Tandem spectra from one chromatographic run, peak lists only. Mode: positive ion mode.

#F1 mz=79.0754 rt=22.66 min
61.0108 338
62.0187 82
62.9901 36
63.9979 999

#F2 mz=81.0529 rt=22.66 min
63.0067 254
64.0145 57
64.9859 28
65.9937 719
81.0530 999

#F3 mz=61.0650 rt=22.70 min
61.0109 177
61.0399 50
61.0651 999
61.0844 230

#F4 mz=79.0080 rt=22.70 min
61.0108 344
62.0186 85
62.9901 38
63.9979 999

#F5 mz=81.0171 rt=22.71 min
63.0067 210
64.0145 46
64.9859 20
65.9937 588
81.0172 999

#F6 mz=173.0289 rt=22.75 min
116.9663 58
130.9820 97
144.9978 101
155.0705 21
156.9976 51
159.0134 999
173.0291 272

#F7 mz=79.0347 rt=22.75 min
61.0109 345
62.0187 84
62.9901 37
63.9979 999

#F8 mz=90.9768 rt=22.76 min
65.0388 999
73.0844 535
86.6325 417

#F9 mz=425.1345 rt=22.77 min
281.1362 54
357.1473 999
365.1938 180

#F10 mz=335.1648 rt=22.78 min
97.1016 76
151.0919 62
252.1151 62
335.1659 999

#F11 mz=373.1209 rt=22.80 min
341.1162 999
359.0304 736

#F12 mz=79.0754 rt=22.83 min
61.0108 348
62.0187 86
62.9901 37
63.9979 999

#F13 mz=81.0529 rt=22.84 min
63.0067 304
64.0145 72
64.9859 31
65.9937 847
81.0529 999

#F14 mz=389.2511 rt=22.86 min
208.2370 17
357.1474 809
389.2511 999

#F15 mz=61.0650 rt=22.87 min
61.0109 169
61.0399 45
61.0650 999
61.0844 237

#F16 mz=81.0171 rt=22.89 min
63.0067 225
64.0145 49
64.9859 19
65.9938 611
81.0172 999

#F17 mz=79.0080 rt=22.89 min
61.0109 348
62.0187 84
62.9901 38
63.9979 999

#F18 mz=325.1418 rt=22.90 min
83.0856 23
86.0966 77
91.0542 27
120.9662 47
142.9388 999
233.1647 27
325.1419 470

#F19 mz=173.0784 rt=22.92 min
111.0441 25
116.9663 58
130.9820 84
144.9978 94
155.0704 21
156.9978 53
159.0134 999
173.0787 799

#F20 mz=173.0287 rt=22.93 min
116.9663 61
130.9820 96
144.9977 116
156.9976 55
159.0134 999
173.0291 293

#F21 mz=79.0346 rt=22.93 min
61.0108 342
62.0187 84
62.9901 36
63.9979 999

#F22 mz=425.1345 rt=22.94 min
281.1362 62
309.1310 20
357.1472 999
365.1936 197

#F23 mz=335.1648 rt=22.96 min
89.0598 46
107.1163 49
115.8591 46
135.8570 48
183.9692 46
335.1658 999

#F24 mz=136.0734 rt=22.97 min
55.0694 117
75.0199 131
80.0354 128
80.0494 136
114.9817 139
136.0762 999

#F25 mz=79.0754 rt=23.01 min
61.0108 344
62.0187 85
62.9901 36
63.9979 999

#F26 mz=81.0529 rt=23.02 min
63.0067 309
64.0145 76
64.9859 29
65.9937 905
81.0530 999

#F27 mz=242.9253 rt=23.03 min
78.0641 249
83.0171 296
106.9509 999

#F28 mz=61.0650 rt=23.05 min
61.0109 179
61.0399 50
61.0651 999
61.0844 289

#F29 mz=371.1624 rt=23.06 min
75.8855 21
89.0597 41
91.0574 66
107.0524 24
183.1159 23
268.2637 103
285.0102 37
319.3454 24
339.0999 26
371.1632 999

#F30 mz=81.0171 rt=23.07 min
63.0067 225
64.0145 46
64.9859 21
65.9937 619
81.0172 999

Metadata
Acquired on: Q Exactive HF
Method: LC-HRMS Q Exactive HF, positive mode
Setting: river, Luxembourg monitoring
Extract: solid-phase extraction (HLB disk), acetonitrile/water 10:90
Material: river surface water
Study: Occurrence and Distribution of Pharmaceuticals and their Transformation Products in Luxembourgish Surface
